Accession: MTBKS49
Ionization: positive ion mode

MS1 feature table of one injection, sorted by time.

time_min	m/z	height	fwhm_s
7.69	133.976	5.7e1	42
7.69	149.024	4.1e1	50
7.70	313.197	4.3e1	7
7.71	147.935	1.0e2	52
7.73	102.092	3.0e1	3
7.75	100.957	3.5e1	16
7.75	182.962	6.8e1	53
7.76	562.143	4.7e1	4
7.76	116.964	3.1e1	6
7.78	100.961	3.8e1	7
7.78	410.988	3.5e1	7
7.80	408.993	6.2e1	9
7.80	114.957	3.6e1	7
7.81	149.934	9.0e1	193
7.83	111.521	6.5e1	2
7.83	112.516	3.5e1	3
7.85	186.980	7.8e1	5
7.86	297.080	3.2e1	6
7.86	158.005	3.0e1	17
7.89	141.986	3.6e1	27
7.91	149.027	4.2e1	11
7.95	140.996	8.0e1	15
7.95	139.987	6.5e1	7
7.95	149.023	3.7e1	11
7.96	142.989	5.1e1	17
7.97	111.520	5.1e1	4
7.97	108.963	3.0e1	50
7.97	297.083	4.2e1	11
8.00	523.111	9.3e1	5
8.00	447.189	4.0e1	4
8.00	432.005	3.4e1	5
8.01	482.225	6.1e1	6
8.01	178.991	5.8e1	88
8.02	317.048	8.4e1	8
8.02	322.994	3.3e1	4
8.02	231.048	3.0e1	4
8.02	523.116	9.7e1	6
8.02	335.060	6.8e1	7
8.02	410.985	6.4e1	8
8.03	524.112	3.0e1	5
